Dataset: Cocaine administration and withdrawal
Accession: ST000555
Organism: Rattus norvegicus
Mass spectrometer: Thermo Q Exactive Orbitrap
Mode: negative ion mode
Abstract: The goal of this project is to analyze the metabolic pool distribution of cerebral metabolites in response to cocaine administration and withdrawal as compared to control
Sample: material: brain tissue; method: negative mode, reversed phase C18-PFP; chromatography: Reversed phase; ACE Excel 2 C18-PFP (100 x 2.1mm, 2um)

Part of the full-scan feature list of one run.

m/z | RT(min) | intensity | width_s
233.0 | 0.55 | 1.0e5 | 2
259.0 | 0.58 | 2.0e5 | 3
356.9 | 0.58 | 1.8e5 | 2
133.0 | 0.58 | 7.6e4 | 3
97.0 | 0.59 | 7.7e5 | 2
145.0 | 0.59 | 7.5e5 | 2
292.9 | 0.59 | 4.0e5 | 2
171.0 | 0.59 | 2.9e5 | 3
117.0 | 0.59 | 2.7e5 | 2
101.0 | 0.59 | 2.6e5 | 2
269.0 | 0.59 | 2.5e5 | 2
366.8 | 0.59 | 1.9e5 | 2
147.0 | 0.59 | 1.5e5 | 3
390.7 | 0.59 | 1.5e5 | 2
399.1 | 0.59 | 1.2e5 | 3
454.7 | 0.59 | 1.2e5 | 2
495.7 | 0.59 | 1.1e5 | 2
242.9 | 0.59 | 9.3e4 | 2
472.0 | 0.59 | 5.3e4 | 2
300.0 | 0.59 | 3.1e5 | 2
397.9 | 0.59 | 2.6e5 | 2
174.1 | 0.59 | 8.1e4 | 2
531.8 | 0.59 | 6.5e4 | 2
238.0 | 0.60 | 1.8e5 | 2
430.9 | 0.60 | 7.2e4 | 3
335.9 | 0.60 | 7.1e4 | 2
475.9 | 0.60 | 6.8e4 | 2
175.1 | 0.60 | 5.6e4 | 2
140.0 | 0.61 | 4.7e5 | 2
157.0 | 0.61 | 1.5e5 | 2
421.0 | 0.61 | 9.3e4 | 2
280.1 | 0.61 | 8.9e4 | 2
518.9 | 0.61 | 8.9e4 | 3
281.1 | 0.61 | 8.0e4 | 2
561.8 | 0.61 | 7.9e4 | 2
102.0 | 0.61 | 5.6e4 | 2
333.1 | 0.61 | 1.9e6 | 2
146.0 | 0.61 | 9.2e5 | 2
244.0 | 0.61 | 6.7e5 | 2
258.0 | 0.61 | 3.3e5 | 2
469.8 | 0.61 | 1.5e5 | 2
323.0 | 0.61 | 1.5e5 | 2
329.0 | 0.61 | 1.0e5 | 2
565.1 | 0.61 | 9.5e4 | 2
464.0 | 0.61 | 8.2e4 | 2
426.9 | 0.61 | 7.5e4 | 2
604.9 | 0.61 | 7.2e4 | 2
287.1 | 0.61 | 5.9e4 | 4
744.9 | 0.61 | 5.3e4 | 2
195.1 | 0.62 | 2.8e6 | 2
390.9 | 0.62 | 3.1e5 | 2
218.0 | 0.62 | 2.6e5 | 2
165.0 | 0.62 | 1.7e5 | 2
358.9 | 0.62 | 6.2e4 | 2
378.0 | 0.62 | 5.6e4 | 3
652.7 | 0.62 | 5.3e4 | 2
606.1 | 0.63 | 3.8e5 | 2
788.8 | 0.63 | 6.1e4 | 2
135.0 | 0.63 | 1.2e5 | 2
628.1 | 0.63 | 5.6e4 | 2
236.1 | 0.64 | 8.3e4 | 2
361.0 | 0.64 | 6.2e4 | 3
214.1 | 0.64 | 8.6e5 | 2
245.0 | 0.64 | 1.7e5 | 3
131.1 | 0.64 | 8.1e4 | 2
104.0 | 0.64 | 7.2e4 | 3
228.9 | 0.64 | 6.3e4 | 2
224.0 | 0.64 | 5.6e4 | 3
124.0 | 0.65 | 4.9e5 | 3
145.0 | 0.65 | 4.7e5 | 2
401.0 | 0.65 | 1.3e5 | 2
318.1 | 0.65 | 1.0e5 | 3
311.1 | 0.65 | 8.2e4 | 2
304.0 | 0.65 | 8.1e4 | 2
88.1 | 0.65 | 7.2e4 | 3
118.0 | 0.66 | 2.5e5 | 2
325.1 | 0.66 | 2.2e5 | 3
332.1 | 0.66 | 2.0e5 | 2
393.8 | 0.66 | 1.5e5 | 2
298.1 | 0.66 | 1.3e5 | 3
305.1 | 0.66 | 1.0e5 | 2
286.0 | 0.66 | 8.3e4 | 3
260.9 | 0.66 | 7.6e4 | 3
268.0 | 0.66 | 5.4e4 | 3
179.0 | 0.67 | 2.4e6 | 3
186.1 | 0.67 | 8.1e5 | 2
185.1 | 0.67 | 3.6e5 | 2
161.0 | 0.67 | 1.7e5 | 5
113.0 | 0.67 | 1.1e5 | 2
117.0 | 0.67 | 7.9e4 | 3
93.1 | 0.67 | 7.6e4 | 2
372.1 | 0.67 | 7.6e4 | 3
404.0 | 0.67 | 7.4e4 | 2
263.0 | 0.67 | 6.9e4 | 3
374.2 | 0.67 | 6.3e4 | 4
381.1 | 0.67 | 5.8e4 | 2
436.0 | 0.67 | 5.7e4 | 4
366.0 | 0.67 | 4.8e5 | 2
359.0 | 0.67 | 3.7e5 | 2
89.0 | 0.67 | 3.0e5 | 2
119.0 | 0.67 | 1.9e5 | 2
101.0 | 0.67 | 1.4e5 | 3
184.1 | 0.67 | 1.1e5 | 2
364.9 | 0.67 | 9.4e4 | 3
397.0 | 0.67 | 8.5e4 | 2
225.0 | 0.67 | 7.8e4 | 2
278.9 | 0.67 | 7.1e4 | 3
232.1 | 0.67 | 6.7e4 | 2
143.1 | 0.67 | 6.5e4 | 3
344.0 | 0.68 | 4.1e5 | 2
164.1 | 0.68 | 3.9e5 | 2
351.1 | 0.68 | 2.8e5 | 3
87.0 | 0.68 | 1.7e5 | 3
376.1 | 0.68 | 9.4e4 | 2
350.2 | 0.68 | 5.4e4 | 1
128.0 | 0.69 | 3.3e5 | 2
385.1 | 0.69 | 1.7e5 | 2
308.1 | 0.69 | 1.7e5 | 3
315.1 | 0.69 | 1.1e5 | 3
349.1 | 0.69 | 9.2e4 | 2
347.0 | 0.69 | 9.1e4 | 2
354.0 | 0.69 | 8.6e4 | 2
266.9 | 0.69 | 8.3e4 | 5
251.0 | 0.69 | 5.3e4 | 5
373.0 | 0.69 | 2.2e5 | 4
357.0 | 0.69 | 2.2e5 | 2
524.6 | 0.69 | 6.4e4 | 3
167.0 | 0.70 | 4.7e6 | 2
335.0 | 0.70 | 1.7e6 | 2
173.1 | 0.70 | 1.9e5 | 5
540.6 | 0.70 | 1.2e5 | 2
388.0 | 0.70 | 9.2e4 | 4
708.5 | 0.70 | 6.8e4 | 2
714.8 | 0.70 | 5.7e4 | 3
888.9 | 0.71 | 5.3e4 | 2
91.0 | 0.72 | 1.9e6 | 3
509.0 | 0.72 | 3.3e5 | 3
135.0 | 0.72 | 3.2e5 | 3
154.1 | 0.72 | 3.1e5 | 3
341.0 | 0.72 | 4.4e5 | 3
682.9 | 0.72 | 1.5e5 | 3
515.1 | 0.72 | 9.7e4 | 3
496.1 | 0.72 | 9.4e4 | 3
114.0 | 0.73 | 3.1e5 | 2
166.0 | 0.74 | 1.8e5 | 2
386.9 | 0.74 | 7.3e4 | 3
158.1 | 0.74 | 8.2e4 | 2
375.0 | 0.74 | 6.2e4 | 3
507.0 | 0.78 | 7.2e4 | 2
253.1 | 0.79 | 8.4e5 | 3
427.1 | 0.79 | 7.7e4 | 2
503.1 | 0.80 | 1.7e6 | 2
677.1 | 0.80 | 2.3e5 | 2
341.0 | 0.80 | 8.0e4 | 2
549.0 | 0.80 | 6.5e4 | 2
389.2 | 0.82 | 1.4e5 | 2
116.0 | 0.84 | 2.4e5 | 2
179.1 | 0.85 | 1.1e5 | 2
665.1 | 0.86 | 7.9e5 | 2
304.1 | 0.86 | 1.7e5 | 2
151.0 | 0.88 | 1.9e5 | 2
415.2 | 0.90 | 1.4e5 | 3
862.0 | 0.93 | 6.4e4 | 2
196.1 | 0.94 | 1.1e5 | 2
283.1 | 0.94 | 8.3e4 | 2
181.0 | 0.99 | 1.5e5 | 2
192.0 | 0.99 | 9.5e4 | 2
827.1 | 1.01 | 9.3e5 | 5
979.0 | 1.03 | 1.3e5 | 2
151.0 | 1.04 | 5.8e5 | 2
405.1 | 1.04 | 5.4e4 | 2
357.1 | 1.05 | 6.7e4 | 4
122.0 | 1.08 | 5.7e4 | 2
989.2 | 1.17 | 1.2e6 | 3
168.0 | 1.19 | 5.6e4 | 2
223.0 | 1.25 | 1.8e5 | 3
242.1 | 1.25 | 6.3e4 | 3
130.0 | 1.33 | 3.0e5 | 2
236.1 | 1.33 | 8.1e4 | 2
737.4 | 1.34 | 9.2e4 | 2
278.1 | 1.35 | 1.8e5 | 2
818.4 | 1.36 | 2.5e5 | 2
557.1 | 1.36 | 9.1e4 | 2
899.4 | 1.37 | 3.8e5 | 2
318.0 | 1.37 | 1.3e5 | 2
981.4 | 1.37 | 7.1e4 | 3
438.0 | 1.38 | 6.2e4 | 2
521.9 | 1.38 | 5.4e4 | 2
243.0 | 1.39 | 1.2e6 | 2
487.0 | 1.39 | 5.9e5 | 2
111.0 | 1.39 | 3.8e5 | 2
133.0 | 1.39 | 7.5e5 | 2
377.0 | 1.39 | 6.4e4 | 2
130.0 | 1.40 | 5.7e5 | 2
393.1 | 1.40 | 8.0e4 | 2
462.0 | 1.41 | 6.4e4 | 1
218.1 | 1.42 | 1.2e6 | 2
437.0 | 1.42 | 3.3e5 | 1
257.1 | 1.44 | 5.6e4 | 2
232.0 | 1.44 | 5.3e4 | 2
